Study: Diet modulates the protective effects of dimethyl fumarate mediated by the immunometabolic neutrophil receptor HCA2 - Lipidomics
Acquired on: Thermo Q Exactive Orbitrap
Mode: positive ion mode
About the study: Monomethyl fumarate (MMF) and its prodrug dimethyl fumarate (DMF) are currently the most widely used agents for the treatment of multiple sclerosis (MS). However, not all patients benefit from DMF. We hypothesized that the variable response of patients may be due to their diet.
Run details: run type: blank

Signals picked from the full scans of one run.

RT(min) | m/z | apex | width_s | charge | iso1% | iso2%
4.64 | 607.957 | 2.8e4 | 106 | - | - | -
4.64 | 904.692 | 1.8e4 | 80 | - | - | -
4.64 | 345.276 | 9.2e3 | 24 | - | - | -
4.64 | 788.608 | 8.7e3 | 71 | - | - | -
4.64 | 491.407 | 8.3e3 | 110 | - | - | -
4.64 | 417.333 | 7.6e3 | 38 | - | - | -
4.66 | 321.314 | 2.4e4 | 60 | 1 | 25 | -
4.66 | 525.487 | 1.7e4 | 124 | - | - | -
4.66 | 861.671 | 1.0e4 | 93 | - | - | -
4.66 | 505.389 | 1.0e4 | 84 | - | - | -
4.66 | 403.317 | 9.3e3 | 66 | - | - | -
4.66 | 443.395 | 8.5e3 | 48 | - | - | -
4.69 | 1036.772 | 1.1e4 | 78 | - | - | -
4.71 | 368.424 | 1.7e4 | 24 | - | - | -
4.73 | 516.298 | 2.0e4 | 104 | - | - | -
4.73 | 635.449 | 1.7e4 | 122 | - | - | -
4.73 | 772.614 | 1.7e4 | 83 | - | - | -
4.73 | 463.269 | 1.4e4 | 101 | - | - | -
4.73 | 568.191 | 1.2e4 | 7 | - | - | -
4.75 | 615.455 | 1.1e4 | 76 | - | - | -
4.80 | 302.247 | 7.5e3 | 5 | - | - | -
4.82 | 276.268 | 1.9e4 | 35 | - | - | -
4.82 | 579.386 | 1.4e4 | 116 | - | - | -
4.82 | 508.856 | 1.1e4 | 177 | - | - | -
4.82 | 656.530 | 9.9e3 | 30 | - | - | -
4.82 | 744.583 | 7.9e3 | 46 | - | - | -
4.82 | 427.304 | 7.8e3 | 108 | - | - | -
4.84 | 607.417 | 1.8e4 | 107 | - | - | -
4.84 | 517.422 | 1.6e4 | 122 | - | - | -
4.84 | 658.526 | 1.3e4 | 76 | 1 | 68 | -
4.84 | 663.480 | 1.2e4 | 104 | - | - | -
4.84 | 480.425 | 1.1e4 | 30 | - | - | -
4.84 | 489.188 | 8.5e3 | 44 | - | - | -
4.86 | 262.252 | 3.7e4 | 27 | 1 | 21 | -
4.86 | 520.843 | 1.0e4 | 110 | - | - | -
4.89 | 429.210 | 3.1e4 | 7 | - | - | -
4.91 | 1043.274 | 9.3e3 | 8 | - | - | -
4.95 | 375.323 | 2.9e4 | 57 | 1 | 25 | -
4.95 | 948.719 | 1.5e4 | 61 | - | - | -
4.95 | 464.373 | 9.5e3 | 74 | - | - | -
4.98 | 353.341 | 5.0e4 | 49 | 1 | 24 | -
4.98 | 434.323 | 1.5e4 | 45 | - | - | -
4.98 | 436.399 | 9.6e3 | 33 | - | - | -
4.98 | 1072.297 | 8.0e3 | 15 | - | - | -
5.00 | 377.302 | 2.1e4 | 41 | - | - | -
5.00 | 556.529 | 9.9e3 | 98 | - | - | -
5.00 | 597.223 | 9.8e3 | 54 | - | - | -
5.00 | 551.355 | 9.6e3 | 90 | - | - | -
5.00 | 492.405 | 8.6e3 | 94 | - | - | -
5.00 | 372.101 | 8.0e3 | 38 | - | - | -
5.00 | 549.917 | 7.9e3 | 10 | - | - | -
5.02 | 816.640 | 1.6e4 | 86 | - | - | -
5.02 | 444.856 | 8.7e3 | 118 | - | - | -
5.04 | 454.884 | 2.3e4 | 263 | - | - | -
5.04 | 324.986 | 1.3e4 | 9 | - | - | -
5.04 | 1123.001 | 1.1e4 | 46 | - | - | -
5.04 | 367.992 | 8.9e3 | 15 | - | - | -
5.07 | 596.222 | 1.9e4 | 76 | - | - | -
5.07 | 385.044 | 1.6e4 | 12 | - | - | -
5.07 | 992.745 | 1.4e4 | 78 | - | - | -
5.07 | 707.169 | 1.2e4 | 8 | - | - | -
5.07 | 429.088 | 9.6e3 | 23 | - | - | -
5.07 | 636.452 | 8.8e3 | 74 | - | - | -
5.09 | 414.269 | 3.9e4 | 128 | - | - | -
5.09 | 860.666 | 1.7e4 | 84 | - | - | -
5.09 | 1100.814 | 1.2e4 | 16 | - | - | -
5.09 | 951.724 | 9.7e3 | 72 | - | - | -
5.09 | 720.874 | 7.8e3 | 22 | - | - | -
5.09 | 932.791 | 7.4e3 | 24 | - | - | -
5.11 | 359.292 | 7.4e3 | 31 | - | - | -
5.13 | 527.403 | 9.0e3 | 20 | - | - | -
5.13 | 739.887 | 8.6e3 | 15 | 3 | 119 | -
5.13 | 885.788 | 8.0e3 | 24 | - | - | -
5.16 | 337.309 | 1.9e4 | 30 | - | - | -
5.16 | 549.413 | 8.8e3 | 16 | - | - | -
5.16 | 759.904 | 8.3e3 | 18 | - | - | -
5.18 | 759.570 | 1.9e4 | 12 | - | - | -
5.18 | 1080.798 | 1.1e4 | 85 | 1 | 44 | -
5.18 | 1129.836 | 8.1e3 | 15 | 2 | 111 | -
5.18 | 493.350 | 7.8e3 | 48 | - | - | -
5.20 | 429.239 | 1.2e4 | 132 | - | - | -
5.20 | 489.428 | 1.0e4 | 232 | - | - | -
5.20 | 463.413 | 8.2e3 | 150 | - | - | -
5.20 | 335.330 | 7.4e3 | 34 | - | - | -
5.23 | 461.182 | 1.8e4 | 7 | - | - | -
5.25 | 1011.617 | 2.2e4 | 7 | 1 | 59 | -
5.25 | 1006.662 | 1.8e4 | 10 | 1 | 54 | -
5.25 | 1027.592 | 7.8e3 | 5 | - | - | -
5.29 | 552.484 | 8.5e3 | 90 | - | - | -
5.32 | 560.262 | 3.9e4 | 148 | - | - | -
5.32 | 552.196 | 2.9e4 | 45 | 1 | 50 | 31
5.34 | 1158.858 | 1.1e4 | 12 | 2 | 161 | -
5.36 | 778.582 | 1.6e4 | 16 | 3 | 116 | -
5.36 | 905.697 | 7.8e3 | 45 | - | - | -
5.38 | 367.357 | 3.2e4 | 63 | 1 | 29 | -
5.38 | 750.563 | 9.3e3 | 33 | - | - | -
5.41 | 311.126 | 1.9e4 | 156 | - | - | -
5.41 | 1187.878 | 1.3e4 | 15 | 2 | 105 | -
5.43 | 797.929 | 2.1e4 | 15 | 3 | 137 | -
5.43 | 432.280 | 8.8e3 | 132 | - | - | -
